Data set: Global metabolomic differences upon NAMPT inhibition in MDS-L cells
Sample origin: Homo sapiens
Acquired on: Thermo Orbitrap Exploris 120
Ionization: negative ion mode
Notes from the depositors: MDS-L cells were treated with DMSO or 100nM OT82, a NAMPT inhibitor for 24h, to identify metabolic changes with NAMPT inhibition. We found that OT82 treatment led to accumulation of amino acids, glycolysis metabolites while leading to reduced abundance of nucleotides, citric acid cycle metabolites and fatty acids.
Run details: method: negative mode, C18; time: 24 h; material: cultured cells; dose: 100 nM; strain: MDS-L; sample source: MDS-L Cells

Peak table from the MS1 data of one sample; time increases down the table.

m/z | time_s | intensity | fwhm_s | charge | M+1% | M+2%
443.224 | 120 | 8.0e4 | 10 | - | - | -
373.242 | 120 | 5.4e4 | 9 | - | - | -
97.066 | 120 | 5.4e4 | 5 | - | - | -
383.208 | 120 | 5.1e4 | 4 | - | - | -
99.009 | 120 | 5.0e4 | 2 | - | - | -
297.244 | 120 | 4.2e4 | 2 | - | - | -
381.232 | 121 | 3.6e5 | 2 | 1 | 23 | -
387.239 | 121 | 8.5e4 | 3 | - | - | -
175.076 | 121 | 8.5e4 | 4 | - | - | -
435.252 | 121 | 7.2e4 | 2 | - | - | -
227.794 | 121 | 5.0e4 | 6 | - | - | -
165.056 | 121 | 2.2e5 | 2 | - | - | -
214.833 | 121 | 1.7e5 | 7 | - | - | -
457.245 | 121 | 7.8e4 | 7 | - | - | -
435.242 | 121 | 7.1e4 | 9 | - | - | -
193.062 | 121 | 6.8e4 | 1 | - | - | -
461.249 | 121 | 5.9e4 | 2 | - | - | -
157.051 | 121 | 4.9e4 | 5 | - | - | -
165.979 | 121 | 2.4e5 | 2 | - | - | -
353.215 | 121 | 1.9e5 | 4 | - | - | -
784.514 | 121 | 1.6e5 | 10 | 1 | 49 | -
152.035 | 121 | 1.4e5 | 4 | - | - | -
251.060 | 121 | 1.2e5 | 2 | - | - | -
776.544 | 121 | 1.2e5 | 10 | 1 | 49 | -
463.767 | 121 | 1.2e5 | 4 | - | - | -
412.170 | 121 | 8.5e4 | 6 | - | - | -
857.514 | 121 | 7.5e4 | 6 | - | - | -
122.025 | 121 | 6.1e4 | 3 | - | - | -
373.223 | 121 | 4.8e4 | 4 | - | - | -
236.879 | 121 | 4.5e4 | 3 | - | - | -
890.470 | 121 | 4.2e4 | 3 | - | - | -
819.594 | 121 | 3.9e4 | 2 | - | - | -
163.076 | 121 | 3.6e5 | 3 | - | - | -
802.561 | 121 | 3.2e5 | 15 | - | - | -
832.511 | 121 | 3.1e5 | 11 | 1 | 59 | -
425.258 | 121 | 2.4e5 | 1 | - | - | -
321.211 | 121 | 2.1e5 | 2 | - | - | -
808.514 | 121 | 1.9e5 | 10 | 1 | 61 | -
212.835 | 121 | 1.8e5 | 7 | - | - | -
761.581 | 121 | 1.4e5 | 11 | - | - | -
351.221 | 121 | 1.0e5 | 1 | - | - | -
305.082 | 121 | 8.8e4 | 2 | - | - | -
524.299 | 121 | 8.1e4 | 3 | - | - | -
758.498 | 121 | 8.1e4 | 9 | - | - | -
216.830 | 121 | 6.8e4 | 5 | - | - | -
481.246 | 121 | 6.7e4 | 3 | - | - | -
503.108 | 121 | 5.9e4 | 7 | - | - | -
391.234 | 121 | 5.3e4 | 6 | - | - | -
295.155 | 121 | 5.2e4 | 2 | - | - | -
367.223 | 121 | 4.9e4 | 2 | - | - | -
223.798 | 122 | 2.9e5 | 8 | - | - | -
854.592 | 122 | 1.7e5 | 14 | - | - | -
371.226 | 122 | 9.3e4 | 11 | - | - | -
747.566 | 122 | 9.2e4 | 9 | 1 | 63 | -
788.545 | 122 | 8.4e4 | 12 | - | - | -
191.071 | 122 | 8.4e4 | 4 | - | - | -
345.228 | 122 | 6.8e4 | 5 | - | - | -
269.176 | 122 | 6.6e4 | 6 | - | - | -
227.092 | 122 | 5.5e4 | 3 | - | - | -
429.244 | 122 | 4.7e4 | 5 | - | - | -
293.180 | 122 | 1.3e5 | 3 | - | - | -
325.166 | 122 | 8.5e4 | 9 | - | - | -
247.843 | 122 | 8.3e4 | 5 | - | - | -
243.197 | 122 | 4.6e4 | 1 | - | - | -
105.955 | 122 | 4.5e4 | 4 | - | - | -
459.260 | 122 | 4.4e4 | 3 | - | - | -
236.096 | 122 | 4.2e4 | 2 | - | - | -
208.062 | 122 | 3.3e5 | 2 | - | - | -
347.094 | 122 | 9.4e4 | 11 | - | - | -
791.564 | 122 | 9.3e4 | 11 | - | - | -
395.247 | 122 | 9.3e4 | 2 | - | - | -
183.103 | 122 | 5.8e4 | 2 | - | - | -
223.028 | 122 | 5.7e4 | 3 | - | - | -
156.912 | 122 | 5.5e4 | 8 | - | - | -
169.123 | 122 | 5.4e4 | 3 | - | - | -
325.202 | 122 | 4.7e4 | 4 | - | - | -
749.531 | 122 | 4.4e4 | 2 | - | - | -
159.030 | 122 | 3.8e4 | 2 | - | - | -
482.255 | 123 | 2.2e5 | 5 | - | - | -
225.796 | 123 | 1.9e5 | 7 | - | - | -
136.863 | 123 | 1.7e5 | 7 | - | - | -
389.237 | 123 | 1.0e5 | 16 | - | - | -
439.273 | 123 | 9.0e4 | 2 | - | - | -
245.845 | 123 | 7.7e4 | 9 | - | - | -
238.877 | 123 | 6.6e4 | 3 | - | - | -
371.084 | 123 | 5.9e4 | 5 | - | - | -
395.239 | 123 | 4.6e4 | 5 | - | - | -
358.250 | 123 | 4.2e4 | 2 | - | - | -
129.019 | 123 | 4.1e4 | 3 | - | - | -
329.233 | 123 | 3.0e5 | 2 | - | - | -
177.056 | 123 | 1.3e5 | 2 | - | - | -
855.595 | 123 | 1.0e5 | 11 | - | - | -
89.941 | 123 | 8.6e4 | 10 | - | - | -
122.025 | 123 | 7.3e4 | 5 | - | - | -
199.134 | 123 | 4.5e4 | 2 | - | - | -
397.187 | 123 | 4.4e4 | 3 | - | - | -
469.245 | 123 | 4.4e4 | 4 | - | - | -
419.229 | 123 | 4.4e4 | 5 | - | - | -
171.066 | 123 | 4.3e4 | 2 | - | - | -
221.801 | 123 | 2.7e5 | 8 | - | - | -
147.947 | 123 | 2.6e5 | 9 | - | - | -
423.331 | 123 | 1.9e5 | 7 | - | - | -
840.576 | 123 | 1.6e5 | 13 | 1 | 63 | -
149.945 | 123 | 1.4e5 | 9 | - | - | -
735.501 | 123 | 1.1e5 | 12 | - | - | -
180.957 | 123 | 1.1e5 | 10 | - | - | -
573.365 | 123 | 8.0e4 | 1 | - | - | -
273.171 | 123 | 7.3e4 | 3 | - | - | -
329.197 | 123 | 5.9e4 | 5 | - | - | -
444.197 | 123 | 5.2e4 | 2 | - | - | -
98.907 | 123 | 4.2e4 | 1 | - | - | -
859.533 | 123 | 4.1e4 | 3 | - | - | -
229.181 | 123 | 3.6e5 | 2 | - | - | -
803.564 | 123 | 1.6e5 | 12 | 1 | 55 | -
395.300 | 123 | 1.1e5 | 6 | - | - | -
806.498 | 123 | 9.2e4 | 11 | - | - | -
405.249 | 123 | 4.9e4 | 6 | - | - | -
215.051 | 124 | 1.8e5 | 3 | - | - | -
818.589 | 124 | 1.0e5 | 11 | - | - | -
826.560 | 124 | 1.0e5 | 16 | 1 | 54 | -
869.491 | 124 | 5.6e4 | 7 | - | - | -
236.879 | 124 | 5.2e4 | 3 | - | - | -
75.009 | 124 | 4.5e4 | 2 | - | - | -
408.312 | 124 | 4.0e5 | 8 | - | - | -
449.249 | 124 | 4.0e5 | 2 | 2 | 59 | -
782.498 | 124 | 1.9e5 | 11 | - | - | -
478.294 | 124 | 1.1e5 | 3 | - | - | -
103.957 | 124 | 1.0e5 | 11 | - | - | -
796.513 | 124 | 7.6e4 | 11 | - | - | -
871.691 | 124 | 7.3e4 | 5 | - | - | -
764.545 | 124 | 6.7e4 | 9 | - | - | -
482.756 | 124 | 1.4e5 | 5 | 2 | 31 | -
778.560 | 124 | 8.7e4 | 10 | - | - | -
426.187 | 124 | 8.4e4 | 5 | - | - | -
185.155 | 124 | 7.7e4 | 5 | - | - | -
384.268 | 124 | 7.7e4 | 8 | - | - | -
807.502 | 124 | 7.6e4 | 8 | - | - | -
205.087 | 124 | 6.6e4 | 4 | - | - | -
255.087 | 124 | 6.2e4 | 3 | - | - | -
118.933 | 124 | 4.7e4 | 2 | - | - | -
790.596 | 124 | 4.3e4 | 3 | - | - | -
327.145 | 124 | 3.8e4 | 4 | - | - | -
293.175 | 124 | 3.6e5 | 2 | - | - | -
166.051 | 124 | 1.7e5 | 4 | - | - | -
868.488 | 124 | 9.3e4 | 11 | - | - | -
883.534 | 124 | 6.9e4 | 12 | - | - | -
857.675 | 124 | 6.0e4 | 2 | - | - | -
332.676 | 124 | 5.6e4 | 4 | - | - | -
179.071 | 124 | 4.2e4 | 1 | - | - | -
401.302 | 125 | 3.4e5 | 2 | 1 | 24 | -
305.176 | 125 | 2.9e5 | 2 | - | - | -
462.257 | 125 | 2.3e5 | 3 | 2 | 51 | -
193.087 | 125 | 2.2e5 | 2 | - | - | -
271.192 | 125 | 2.1e5 | 2 | - | - | -
189.092 | 125 | 1.7e5 | 4 | - | - | -
866.591 | 125 | 6.5e4 | 3 | - | - | -
427.182 | 125 | 5.5e4 | 3 | - | - | -
435.242 | 125 | 5.5e4 | 4 | - | - | -
281.176 | 125 | 5.2e4 | 1 | - | - | -
351.073 | 125 | 4.5e4 | 2 | - | - | -
399.239 | 125 | 4.5e4 | 2 | - | - | -
243.160 | 125 | 3.9e4 | 2 | - | - | -
394.296 | 125 | 3.1e5 | 7 | - | - | -
817.580 | 125 | 2.7e5 | 14 | - | - | -
734.498 | 125 | 2.7e5 | 10 | - | - | -
387.286 | 125 | 1.8e5 | 2 | - | - | -
409.315 | 125 | 1.1e5 | 6 | - | - | -
585.328 | 125 | 9.0e4 | 2 | - | - | -
146.908 | 125 | 8.5e4 | 16 | - | - | -
227.092 | 125 | 5.7e4 | 3 | - | - | -
241.145 | 125 | 5.5e4 | 5 | - | - | -
255.160 | 125 | 4.7e4 | 1 | - | - | -
869.675 | 125 | 4.7e4 | 2 | - | - | -
545.263 | 125 | 4.4e4 | 3 | - | - | -
371.207 | 125 | 4.3e4 | 1 | - | - | -
715.511 | 125 | 9.7e4 | 17 | - | - | -
287.223 | 125 | 8.9e4 | 5 | - | - | -
783.501 | 125 | 8.9e4 | 9 | - | - | -
337.239 | 125 | 8.7e4 | 2 | - | - | -
315.254 | 125 | 7.8e4 | 4 | - | - | -
285.171 | 125 | 6.1e4 | 6 | - | - | -
86.025 | 125 | 4.4e4 | 4 | - | - | -
790.561 | 125 | 1.8e5 | 11 | - | - | -
177.092 | 125 | 1.2e5 | 4 | - | - | -
757.916 | 125 | 1.1e5 | 6 | - | - | -
227.202 | 125 | 1.0e5 | 14 | - | - | -
197.118 | 125 | 8.4e4 | 1 | - | - | -
445.187 | 125 | 7.7e4 | 1 | - | - | -
237.150 | 125 | 7.7e4 | 3 | - | - | -
762.585 | 125 | 6.1e4 | 9 | - | - | -
395.239 | 125 | 5.5e4 | 2 | - | - | -
865.576 | 125 | 5.4e4 | 8 | - | - | -
814.561 | 126 | 1.2e5 | 6 | - | - | -
332.174 | 126 | 1.1e5 | 6 | - | - | -
826.597 | 126 | 1.1e5 | 14 | - | - | -
357.228 | 126 | 9.0e4 | 5 | - | - | -
448.167 | 126 | 8.3e4 | 15 | - | - | -
741.527 | 126 | 7.7e4 | 5 | - | - | -
804.612 | 126 | 7.6e4 | 9 | - | - | -
429.213 | 126 | 7.5e4 | 3 | - | - | -
95.025 | 126 | 6.2e4 | 6 | - | - | -
829.578 | 126 | 5.4e4 | 5 | - | - | -
503.108 | 126 | 5.2e4 | 2 | - | - | -
236.096 | 126 | 4.9e4 | 2 | - | - | -
760.513 | 126 | 3.2e5 | 12 | 1 | 54 | 27
229.145 | 126 | 3.1e5 | 1 | - | - | -
255.066 | 126 | 2.3e5 | 1 | - | - | -
283.192 | 126 | 2.2e5 | 2 | - | - | -
786.529 | 126 | 1.6e5 | 12 | 1 | 54 | 51
497.168 | 126 | 8.9e4 | 15 | - | - | -
99.009 | 126 | 8.7e4 | 2 | - | - | -
299.186 | 126 | 7.2e4 | 5 | - | - | -
793.535 | 126 | 6.3e4 | 6 | - | - | -
297.244 | 126 | 6.2e4 | 5 | - | - | -
346.177 | 126 | 5.5e4 | 1 | - | - | -
868.607 | 126 | 2.4e5 | 14 | - | - | -
742.539 | 126 | 7.5e4 | 9 | - | - | -
800.544 | 126 | 6.9e4 | 8 | - | - | -
359.120 | 126 | 4.3e4 | 4 | - | - | -
311.981 | 126 | 4.3e4 | 2 | - | - | -
714.508 | 127 | 1.9e5 | 13 | - | - | -
592.364 | 127 | 9.0e4 | 9 | - | - | -
372.294 | 127 | 7.1e4 | 5 | - | - | -
136.991 | 127 | 6.8e4 | 1 | - | - | -
325.202 | 127 | 6.4e4 | 2 | - | - | -
358.122 | 127 | 6.3e4 | 4 | - | - | -
187.061 | 127 | 6.2e4 | 8 | - | - | -
387.275 | 127 | 4.4e4 | 3 | - | - | -
842.592 | 127 | 1.5e5 | 11 | 1 | 50 | -
474.222 | 127 | 1.3e5 | 2 | - | - | -
377.200 | 127 | 1.2e5 | 1 | - | - | -
160.038 | 127 | 9.2e4 | 7 | - | - | -
501.111 | 127 | 8.3e4 | 13 | - | - | -
531.248 | 127 | 5.1e4 | 4 | - | - | -
345.228 | 127 | 5.0e4 | 2 | - | - | -
259.137 | 127 | 4.7e4 | 1 | - | - | -
391.234 | 127 | 4.3e4 | 1 | - | - | -
263.060 | 127 | 2.8e5 | 2 | - | - | -
837.548 | 127 | 2.4e5 | 12 | 1 | 38 | -
191.108 | 127 | 2.3e5 | 3 | - | - | -
251.060 | 127 | 1.8e5 | 2 | - | - | -
287.186 | 127 | 1.7e5 | 2 | - | - | -
722.513 | 127 | 1.6e5 | 18 | - | - | -
180.067 | 127 | 1.0e5 | 3 | - | - | -
229.108 | 127 | 6.7e4 | 2 | - | - | -
581.372 | 127 | 6.2e4 | 5 | - | - | -
349.091 | 127 | 5.9e4 | 2 | - | - | -
431.177 | 127 | 5.4e4 | 2 | - | - | -
309.207 | 127 | 5.4e4 | 8 | - | - | -
367.358 | 127 | 5.1e4 | 7 | - | - | -
844.563 | 127 | 4.7e4 | 5 | - | - | -
203.108 | 127 | 1.7e5 | 3 | - | - | -
436.283 | 127 | 1.4e5 | 4 | - | - | -
195.139 | 127 | 1.2e5 | 2 | - | - | -
377.273 | 127 | 6.0e4 | 6 | - | - | -
399.239 | 127 | 5.8e4 | 2 | - | - | -
285.134 | 127 | 5.5e4 | 2 | - | - | -
740.524 | 128 | 1.5e5 | 11 | - | - | -
869.611 | 128 | 1.4e5 | 12 | - | - | -
422.150 | 128 | 9.1e4 | 9 | - | - | -
339.181 | 128 | 5.6e4 | 2 | - | - | -
223.134 | 128 | 2.0e5 | 1 | - | - | -
333.207 | 128 | 1.5e5 | 3 | - | - | -
341.233 | 128 | 1.0e5 | 2 | - | - | -
792.575 | 128 | 7.3e4 | 5 | - | - | -
295.086 | 128 | 6.9e4 | 2 | - | - | -
255.160 | 128 | 6.8e4 | 4 | - | - | -
475.197 | 128 | 1.3e5 | 3 | - | - | -
297.207 | 128 | 1.0e5 | 3 | - | - | -
819.595 | 128 | 5.7e4 | 2 | - | - | -
253.217 | 128 | 5.6e4 | 1 | - | - | -
253.144 | 128 | 4.9e4 | 3 | - | - | -
859.533 | 128 | 4.8e4 | 4 | - | - | -
325.079 | 128 | 1.6e5 | 2 | - | - | -
423.153 | 129 | 2.6e5 | 2 | - | - | -
448.175 | 129 | 2.1e5 | 1 | - | - | -
249.150 | 129 | 1.7e5 | 2 | - | - | -
219.103 | 129 | 1.7e5 | 2 | - | - | -
335.223 | 129 | 6.7e4 | 2 | - | - | -
418.271 | 129 | 6.0e4 | 4 | - | - | -
304.054 | 129 | 5.4e4 | 3 | - | - | -
357.247 | 129 | 2.8e5 | 12 | - | - | -
299.223 | 129 | 1.9e5 | 2 | - | - | -
489.213 | 129 | 1.9e5 | 3 | - | - | -
748.529 | 129 | 1.4e5 | 12 | - | - | -
378.301 | 129 | 7.9e4 | 9 | - | - | -
405.249 | 129 | 5.9e4 | 2 | - | - | -
285.207 | 129 | 3.3e5 | 2 | - | - | -
403.252 | 129 | 2.9e5 | 8 | - | - | -
378.294 | 129 | 2.5e5 | 10 | - | - | -
371.244 | 129 | 2.4e5 | 1 | - | - | -
311.117 | 129 | 2.3e5 | 3 | - | - | -
421.263 | 129 | 2.1e5 | 8 | - | - | -
467.232 | 129 | 2.1e5 | 12 | - | - | -
444.143 | 129 | 1.3e5 | 3 | - | - | -
286.211 | 129 | 1.2e5 | 1 | - | - | -
392.317 | 129 | 1.1e5 | 5 | - | - | -
587.238 | 129 | 9.9e4 | 5 | - | - | -
327.218 | 129 | 9.1e4 | 17 | - | - | -
122.025 | 129 | 7.6e4 | 5 | - | - | -
373.223 | 129 | 7.2e4 | 5 | - | - | -
113.061 | 129 | 6.2e4 | 2 | - | - | -
423.145 | 129 | 6.0e4 | 13 | - | - | -
371.138 | 130 | 3.3e5 | 9 | 1 | 18 | -
391.289 | 130 | 2.9e5 | 10 | - | - | -
407.283 | 130 | 2.8e5 | 5 | - | - | -
469.282 | 130 | 2.8e5 | 19 | - | - | -
132.900 | 130 | 2.7e5 | 8 | - | - | -
479.118 | 130 | 2.2e5 | 3 | - | - | -
137.892 | 130 | 2.1e5 | 8 | - | - | -
225.111 | 130 | 2.0e5 | 2 | - | - | -
616.462 | 130 | 1.9e5 | 1 | - | - | -
427.182 | 130 | 1.7e5 | 2 | - | - | -
565.396 | 130 | 1.1e5 | 1 | - | - | -
404.328 | 130 | 1.0e5 | 9 | - | - | -
343.231 | 130 | 9.8e4 | 2 | - | - | -
371.066 | 130 | 9.5e4 | 2 | - | - | -
168.989 | 130 | 9.5e4 | 3 | - | - | -
413.174 | 130 | 7.7e4 | 4 | - | - | -
129.092 | 130 | 7.6e4 | 5 | - | - | -
435.241 | 130 | 6.5e4 | 1 | - | - | -
289.129 | 130 | 6.2e4 | 3 | - | - | -
134.035 | 130 | 6.2e4 | 4 | - | - | -
387.239 | 130 | 5.7e4 | 2 | - | - | -
888.569 | 130 | 3.2e5 | 14 | - | - | -
597.368 | 130 | 3.0e5 | 3 | - | - | -
863.566 | 130 | 2.7e5 | 11 | 1 | 85 | -
451.291 | 130 | 2.6e5 | 7 | - | - | -
405.268 | 130 | 1.6e5 | 15 | - | - | -
489.147 | 130 | 1.6e5 | 7 | 1 | 28 | -
481.115 | 130 | 1.3e5 | 2 | - | - | -
534.355 | 130 | 1.3e5 | 2 | - | - | -
506.137 | 130 | 1.2e5 | 2 | - | - | -
358.250 | 130 | 1.2e5 | 2 | - | - | -
507.191 | 130 | 1.0e5 | 2 | - | - | -
472.257 | 130 | 1.0e5 | 11 | - | - | -
828.576 | 130 | 9.9e4 | 14 | - | - | -
359.262 | 130 | 9.2e4 | 17 | - | - | -
369.265 | 130 | 8.3e4 | 3 | - | - | -
750.544 | 130 | 7.9e4 | 8 | - | - | -
340.239 | 130 | 7.6e4 | 5 | - | - | -
317.124 | 130 | 7.5e4 | 6 | - | - | -
156.912 | 130 | 4.5e4 | 2 | - | - | -
604.462 | 130 | 1.3e5 | 1 | - | - | -
424.274 | 130 | 8.5e4 | 4 | - | - | -
217.108 | 130 | 6.6e4 | 2 | - | - | -
345.283 | 130 | 5.5e4 | 2 | - | - | -
243.160 | 130 | 2.0e5 | 2 | - | - | -
417.268 | 131 | 2.6e5 | 16 | - | - | -
413.166 | 131 | 2.1e5 | 3 | - | - | -
889.575 | 131 | 1.6e5 | 7 | - | - | -
421.299 | 131 | 1.4e5 | 8 | - | - | -
498.262 | 131 | 9.5e4 | 2 | - | - | -
350.237 | 131 | 8.7e4 | 1 | - | - | -
134.047 | 131 | 8.5e4 | 2 | - | - | -
295.228 | 131 | 7.6e4 | 6 | - | - | -
345.156 | 131 | 7.0e4 | 7 | - | - | -
201.113 | 131 | 5.9e4 | 2 | - | - | -
381.195 | 131 | 1.8e5 | 6 | - | - | -
253.181 | 131 | 1.5e5 | 2 | - | - | -
469.293 | 131 | 1.5e5 | 17 | - | - | -
361.278 | 131 | 1.5e5 | 14 | - | - | -
169.123 | 131 | 1.5e5 | 2 | - | - | -
435.278 | 131 | 1.4e5 | 9 | - | - | -
503.163 | 131 | 1.1e5 | 5 | - | - | -
307.078 | 131 | 1.1e5 | 3 | - | - | -
187.098 | 131 | 1.0e5 | 9 | - | - | -
790.560 | 131 | 9.7e4 | 4 | - | - | -
143.071 | 131 | 9.0e4 | 19 | - | - | -
687.578 | 131 | 9.0e4 | 5 | - | - | -
97.066 | 131 | 8.6e4 | 3 | - | - | -
641.091 | 131 | 7.1e4 | 1 | - | - | -
347.094 | 131 | 7.0e4 | 3 | - | - | -
804.612 | 131 | 5.0e4 | 2 | - | - | -
194.082 | 131 | 2.9e5 | 1 | - | - | -
277.181 | 131 | 2.1e5 | 2 | - | - | -
447.171 | 131 | 2.0e5 | 3 | - | - | -
455.267 | 131 | 1.7e5 | 7 | - | - | -
256.236 | 131 | 1.6e5 | 13 | - | - | -
219.088 | 131 | 1.1e5 | 13 | - | - | -
429.213 | 131 | 9.5e4 | 4 | - | - | -
513.238 | 131 | 9.2e4 | 2 | - | - | -
113.024 | 131 | 7.7e4 | 3 | - | - | -
315.145 | 131 | 7.6e4 | 5 | - | - | -
525.310 | 131 | 7.3e4 | 2 | - | - | -
243.088 | 131 | 6.8e4 | 3 | - | - | -
253.217 | 131 | 6.6e4 | 4 | - | - | -
217.123 | 131 | 6.5e4 | 4 | - | - | -
297.171 | 131 | 6.0e4 | 3 | - | - | -
347.262 | 131 | 6.0e4 | 1 | - | - | -
911.457 | 131 | 6.0e4 | 4 | - | - | -
229.145 | 131 | 5.5e4 | 2 | - | - | -
408.287 | 131 | 4.8e4 | 2 | - | - | -
509.261 | 131 | 2.5e5 | 6 | - | - | -
580.361 | 131 | 1.4e5 | 3 | - | - | -
422.150 | 131 | 1.2e5 | 5 | - | - | -
307.200 | 131 | 1.2e5 | 9 | - | - | -
598.370 | 131 | 9.9e4 | 4 | - | - | -
464.314 | 131 | 8.6e4 | 5 | - | - | -
749.532 | 131 | 8.5e4 | 10 | - | - | -
